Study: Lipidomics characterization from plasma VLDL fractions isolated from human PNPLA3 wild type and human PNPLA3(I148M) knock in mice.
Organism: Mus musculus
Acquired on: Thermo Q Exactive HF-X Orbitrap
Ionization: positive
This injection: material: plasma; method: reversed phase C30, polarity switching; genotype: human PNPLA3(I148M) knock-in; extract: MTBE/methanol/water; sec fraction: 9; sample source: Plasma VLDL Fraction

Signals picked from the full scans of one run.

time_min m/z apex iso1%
19.66 545.5414 1.2e5 -
19.68 633.6310 2.5e5 47
19.68 240.1454 2.1e5 -
19.68 850.7501 1.8e5 -
19.68 222.1350 1.4e5 -
19.68 341.2300 1.2e5 -
19.68 368.3160 1.1e5 -
19.68 499.4043 1.1e5 -
19.69 239.0803 2.2e5 -
19.69 689.6431 2.0e5 -
19.69 209.1649 1.5e5 -
19.69 725.6886 1.4e5 -
19.69 645.6662 1.3e5 -
19.69 349.2347 1.1e5 -
19.69 590.6073 1.1e5 -
19.71 814.7151 1.8e5 -
19.71 735.6382 1.7e5 -
19.71 1071.9411 1.3e5 -
19.71 211.1442 1.1e5 -
19.71 305.1574 1.1e5 -
19.72 228.1458 1.2e5 -
19.72 225.1605 1.2e5 -
19.72 293.1724 1.2e5 -
19.72 285.1923 1.0e5 -
19.74 294.9390 1.7e5 -
19.74 364.3055 1.5e5 -
19.74 235.1182 1.3e5 -
19.74 215.1392 1.3e5 -
19.74 791.6917 1.2e5 -
19.74 440.3141 1.2e5 -
19.74 266.2229 1.2e5 -
19.75 339.1777 2.0e5 -
19.75 706.5947 1.5e5 -
19.75 518.2601 1.4e5 -
19.75 675.6591 1.2e5 -
19.77 329.1570 1.3e5 -
19.77 339.2140 1.2e5 -
19.78 219.1451 2.5e5 -
19.78 751.6333 1.9e5 -
19.78 240.1080 1.5e5 -
19.78 321.2645 1.4e5 -
19.78 432.2386 1.1e5 -
19.80 212.1588 2.3e5 -
19.80 444.3238 1.6e5 -
19.80 230.2480 1.2e5 -
19.81 288.9220 1.2e5 -
19.82 278.2690 1.5e5 -
19.82 207.1493 1.4e5 -
19.82 229.1913 1.2e5 -
19.82 667.6636 1.1e5 -
19.84 291.2539 1.6e5 -
19.84 320.2560 1.6e5 -
19.84 524.3676 1.1e5 -
19.84 233.2014 1.1e5 -
19.84 238.1661 1.1e5 -
19.84 281.2336 1.0e5 -
19.85 279.1440 1.4e5 -
19.85 243.1818 1.2e5 -
19.85 240.1809 1.2e5 -
19.85 240.1900 1.1e5 -
19.87 230.1753 1.5e5 -
19.87 281.1723 1.4e5 -
19.87 262.0504 1.3e5 -
19.88 241.0697 1.5e5 -
19.88 549.5364 1.4e5 -
19.90 210.1602 1.9e5 -
19.90 270.1425 1.4e5 -
19.90 272.1857 1.4e5 -
19.90 686.6569 1.2e5 -
19.91 744.6743 2.3e5 -
19.91 743.6785 1.3e5 -
19.93 243.0195 1.6e5 -
19.93 294.2279 1.5e5 -
19.93 251.1254 1.3e5 -
19.93 217.1198 1.2e5 -
19.93 321.2399 1.1e5 -
19.94 414.2700 1.7e5 -
19.94 725.6881 1.4e5 -
19.94 222.1714 1.4e5 -
19.94 302.2338 1.2e5 -
19.94 211.1442 1.2e5 -
19.96 235.1553 2.7e5 -
19.96 262.1133 1.3e5 -
19.96 309.1674 1.3e5 -
19.97 894.7558 2.4e5 -
19.97 246.1204 1.5e5 -
19.97 945.8359 1.5e5 -
19.97 392.2881 1.3e5 -
19.97 271.1766 1.2e5 -
19.99 297.1672 1.6e5 -
19.99 261.2426 1.5e5 -
19.99 275.1465 1.5e5 -
19.99 337.1606 1.5e5 -
19.99 453.3983 1.5e5 -
19.99 325.2599 1.3e5 -
19.99 281.2336 1.2e5 -
19.99 210.0986 1.2e5 -
19.99 475.3939 1.1e5 -
19.99 545.5410 9.9e4 -
20.00 877.7846 3.3e5 -
